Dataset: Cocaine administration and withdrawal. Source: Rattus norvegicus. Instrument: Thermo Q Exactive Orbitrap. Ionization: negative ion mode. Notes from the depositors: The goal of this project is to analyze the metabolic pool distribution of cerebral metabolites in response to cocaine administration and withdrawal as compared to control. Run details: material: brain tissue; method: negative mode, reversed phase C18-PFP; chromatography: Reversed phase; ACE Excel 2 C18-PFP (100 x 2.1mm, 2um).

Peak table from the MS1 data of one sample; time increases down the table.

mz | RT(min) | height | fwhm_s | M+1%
844.9 | 0.65 | 1.8e4 | 5 | -
923.9 | 0.65 | 1.8e4 | 5 | -
448.9 | 0.65 | 1.8e4 | 6 | -
467.7 | 0.65 | 1.7e4 | 4 | -
694.6 | 0.65 | 1.7e4 | 2 | 66
737.8 | 0.65 | 1.7e4 | 3 | -
826.0 | 0.65 | 1.6e4 | 2 | -
678.0 | 0.65 | 1.6e4 | 2 | -
811.2 | 0.65 | 1.6e4 | 5 | -
738.8 | 0.65 | 1.6e4 | 4 | -
380.0 | 0.65 | 1.5e4 | 6 | -
461.9 | 0.65 | 1.5e4 | 4 | -
294.0 | 0.65 | 1.4e4 | 5 | -
859.8 | 0.65 | 1.4e4 | 3 | -
229.0 | 0.65 | 3.6e4 | 2 | -
450.8 | 0.65 | 3.5e4 | 2 | -
404.9 | 0.65 | 3.5e4 | 4 | -
251.0 | 0.65 | 3.4e4 | 5 | -
486.8 | 0.65 | 3.2e4 | 2 | -
526.8 | 0.65 | 3.1e4 | 2 | -
489.8 | 0.65 | 3.0e4 | 3 | -
988.7 | 0.65 | 3.0e4 | 3 | -
488.8 | 0.65 | 2.9e4 | 2 | -
543.8 | 0.65 | 2.9e4 | 4 | -
861.0 | 0.65 | 2.8e4 | 2 | -
830.0 | 0.65 | 2.8e4 | 4 | -
976.7 | 0.65 | 2.7e4 | 2 | 85
871.6 | 0.65 | 2.7e4 | 3 | -
781.8 | 0.65 | 2.7e4 | 2 | -
814.9 | 0.65 | 2.6e4 | 4 | 65
557.8 | 0.65 | 2.6e4 | 2 | -
723.4 | 0.65 | 2.6e4 | 2 | -
572.8 | 0.65 | 2.6e4 | 4 | 48
498.8 | 0.65 | 2.5e4 | 4 | -
928.8 | 0.65 | 2.5e4 | 4 | -
975.1 | 0.65 | 2.5e4 | 4 | -
507.8 | 0.65 | 2.4e4 | 3 | -
801.8 | 0.65 | 2.4e4 | 4 | -
559.8 | 0.65 | 2.4e4 | 4 | -
523.2 | 0.65 | 2.4e4 | 4 | -
434.9 | 0.65 | 2.4e4 | 4 | -
539.8 | 0.65 | 2.3e4 | 5 | -
597.8 | 0.65 | 2.3e4 | 2 | -
519.9 | 0.65 | 2.3e4 | 2 | -
570.7 | 0.65 | 2.3e4 | 2 | -
817.7 | 0.65 | 2.2e4 | 4 | -
512.8 | 0.65 | 2.2e4 | 3 | -
708.8 | 0.65 | 2.2e4 | 2 | -
840.6 | 0.65 | 2.2e4 | 3 | -
510.8 | 0.65 | 2.2e4 | 3 | -
826.9 | 0.65 | 2.2e4 | 2 | -
925.9 | 0.65 | 2.1e4 | 3 | -
935.3 | 0.65 | 2.1e4 | 4 | -
553.8 | 0.65 | 2.1e4 | 4 | -
625.8 | 0.65 | 2.1e4 | 3 | -
994.2 | 0.65 | 2.1e4 | 7 | -
730.9 | 0.65 | 2.0e4 | 4 | 68
498.0 | 0.65 | 2.0e4 | 5 | -
461.0 | 0.65 | 2.0e4 | 3 | -
827.8 | 0.65 | 2.0e4 | 4 | -
896.8 | 0.65 | 2.0e4 | 5 | -
631.8 | 0.65 | 2.0e4 | 4 | -
615.7 | 0.65 | 2.0e4 | 3 | -
909.7 | 0.65 | 1.9e4 | 4 | -
798.8 | 0.65 | 1.9e4 | 5 | -
837.7 | 0.65 | 1.9e4 | 5 | -
656.0 | 0.65 | 1.9e4 | 3 | -
223.1 | 0.65 | 1.9e4 | 3 | -
846.9 | 0.65 | 1.8e4 | 3 | -
733.9 | 0.65 | 1.8e4 | 3 | -
530.0 | 0.65 | 1.7e4 | 4 | -
894.5 | 0.65 | 1.7e4 | 3 | -
626.8 | 0.65 | 1.7e4 | 2 | -
764.4 | 0.65 | 1.7e4 | 3 | -
440.0 | 0.65 | 1.6e4 | 4 | -
672.4 | 0.65 | 1.5e4 | 5 | -
867.2 | 0.65 | 1.5e4 | 6 | -
913.4 | 0.65 | 1.5e4 | 4 | -
500.9 | 0.65 | 1.4e4 | 5 | -
520.9 | 0.65 | 1.3e4 | 6 | -
612.8 | 0.66 | 3.5e4 | 2 | -
726.9 | 0.66 | 3.4e4 | 5 | 60
276.2 | 0.66 | 3.2e4 | 2 | -
416.0 | 0.66 | 3.1e4 | 3 | -
618.8 | 0.66 | 3.0e4 | 4 | -
399.8 | 0.66 | 3.0e4 | 3 | -
716.3 | 0.66 | 2.9e4 | 3 | -
979.6 | 0.66 | 2.8e4 | 4 | 60
871.0 | 0.66 | 2.8e4 | 3 | -
954.7 | 0.66 | 2.7e4 | 3 | -
611.6 | 0.66 | 2.7e4 | 3 | -
812.8 | 0.66 | 2.6e4 | 4 | -
905.1 | 0.66 | 2.6e4 | 3 | -
773.5 | 0.66 | 2.6e4 | 2 | -
600.8 | 0.66 | 2.6e4 | 4 | 56
833.7 | 0.66 | 2.6e4 | 5 | -
776.7 | 0.66 | 2.5e4 | 2 | -
578.8 | 0.66 | 2.5e4 | 5 | -
945.5 | 0.66 | 2.5e4 | 4 | -
577.8 | 0.66 | 2.5e4 | 3 | -
797.1 | 0.66 | 2.5e4 | 4 | 77
312.0 | 0.66 | 2.4e4 | 4 | -
761.2 | 0.66 | 2.4e4 | 4 | -
897.9 | 0.66 | 2.4e4 | 5 | -
525.8 | 0.66 | 2.4e4 | 5 | -
841.9 | 0.66 | 2.3e4 | 6 | -
316.0 | 0.66 | 2.3e4 | 4 | -
457.8 | 0.66 | 2.3e4 | 4 | -
653.9 | 0.66 | 2.2e4 | 3 | -
607.1 | 0.66 | 2.2e4 | 5 | -
874.9 | 0.66 | 2.1e4 | 3 | -
369.9 | 0.66 | 2.1e4 | 2 | -
793.5 | 0.66 | 2.0e4 | 4 | -
649.9 | 0.66 | 2.0e4 | 3 | -
915.2 | 0.66 | 2.0e4 | 4 | -
521.8 | 0.66 | 2.0e4 | 4 | -
588.8 | 0.66 | 2.0e4 | 3 | -
217.0 | 0.66 | 1.9e4 | 5 | -
545.0 | 0.66 | 1.9e4 | 6 | -
956.1 | 0.66 | 1.9e4 | 5 | -
405.9 | 0.66 | 1.8e4 | 5 | -
908.6 | 0.66 | 1.8e4 | 4 | -
450.0 | 0.66 | 1.8e4 | 5 | -
580.8 | 0.66 | 1.7e4 | 3 | -
974.6 | 0.66 | 1.7e4 | 3 | -
916.6 | 0.66 | 1.7e4 | 5 | -
645.7 | 0.66 | 1.4e4 | 5 | -
270.0 | 0.67 | 3.5e4 | 2 | -
337.0 | 0.67 | 3.3e4 | 4 | -
877.9 | 0.67 | 3.2e4 | 4 | -
219.0 | 0.67 | 3.1e4 | 4 | -
982.3 | 0.67 | 3.0e4 | 2 | -
794.7 | 0.67 | 3.0e4 | 4 | -
968.6 | 0.67 | 3.0e4 | 3 | -
834.8 | 0.67 | 3.0e4 | 5 | -
666.7 | 0.67 | 2.9e4 | 2 | 67
387.1 | 0.67 | 2.9e4 | 2 | -
614.9 | 0.67 | 2.9e4 | 4 | -
116.4 | 0.67 | 2.8e4 | 4 | -
598.7 | 0.67 | 2.7e4 | 4 | -
278.2 | 0.67 | 2.6e4 | 4 | -
938.8 | 0.67 | 2.5e4 | 5 | -
535.0 | 0.67 | 2.4e4 | 2 | -
225.0 | 0.67 | 2.4e4 | 2 | -
908.1 | 0.67 | 2.2e4 | 4 | -
619.9 | 0.67 | 2.2e4 | 4 | -
371.1 | 0.67 | 2.2e4 | 4 | -
739.8 | 0.67 | 2.2e4 | 4 | -
203.0 | 0.67 | 2.1e4 | 3 | -
890.2 | 0.67 | 2.1e4 | 4 | -
819.8 | 0.67 | 2.0e4 | 3 | -
736.9 | 0.67 | 2.0e4 | 6 | -
768.1 | 0.67 | 2.0e4 | 4 | -
418.8 | 0.67 | 2.0e4 | 3 | -
549.0 | 0.67 | 1.8e4 | 3 | -
943.6 | 0.67 | 1.6e4 | 3 | -
234.9 | 0.67 | 1.6e4 | 2 | -
588.0 | 0.67 | 1.5e4 | 4 | -
116.1 | 0.67 | 3.3e4 | 2 | -
222.1 | 0.67 | 3.2e4 | 4 | -
546.5 | 0.67 | 2.8e4 | 2 | -
410.0 | 0.67 | 2.7e4 | 2 | -
153.1 | 0.67 | 2.5e4 | 2 | -
770.5 | 0.67 | 2.3e4 | 4 | -
743.8 | 0.67 | 2.2e4 | 4 | -
255.1 | 0.67 | 2.1e4 | 2 | -
383.8 | 0.67 | 1.9e4 | 5 | -
593.9 | 0.67 | 1.9e4 | 6 | -
849.9 | 0.67 | 1.7e4 | 6 | -
696.9 | 0.67 | 1.5e4 | 5 | -
536.0 | 0.67 | 1.4e4 | 2 | -
141.0 | 0.67 | 1.2e4 | 2 | -
986.9 | 0.67 | 1.0e4 | 2 | -
103.0 | 0.68 | 2.8e4 | 2 | -
417.0 | 0.68 | 2.4e4 | 4 | -
343.0 | 0.68 | 2.3e4 | 3 | -
901.7 | 0.68 | 2.3e4 | 2 | -
506.0 | 0.68 | 2.3e4 | 7 | -
228.2 | 0.68 | 2.2e4 | 2 | -
274.2 | 0.68 | 2.2e4 | 2 | -
277.0 | 0.68 | 2.1e4 | 3 | -
576.9 | 0.68 | 2.1e4 | 4 | -
709.7 | 0.68 | 1.9e4 | 5 | -
295.1 | 0.68 | 1.7e4 | 2 | -
784.9 | 0.68 | 1.7e4 | 2 | -
843.5 | 0.68 | 1.6e4 | 4 | -
273.1 | 0.68 | 1.5e4 | 2 | -
771.1 | 0.68 | 1.2e4 | 4 | -
307.2 | 0.69 | 3.2e4 | 4 | -
391.9 | 0.69 | 2.6e4 | 5 | -
432.9 | 0.69 | 2.6e4 | 5 | -
349.1 | 0.69 | 2.5e4 | 3 | -
369.0 | 0.69 | 2.4e4 | 2 | -
873.0 | 0.69 | 2.3e4 | 5 | -
566.0 | 0.69 | 1.6e4 | 1 | -
121.0 | 0.69 | 1.5e4 | 2 | -
658.9 | 0.69 | 1.5e4 | 2 | -
151.0 | 0.69 | 1.4e4 | 1 | -
384.2 | 0.69 | 1.4e4 | 2 | -
189.1 | 0.69 | 3.5e4 | 2 | -
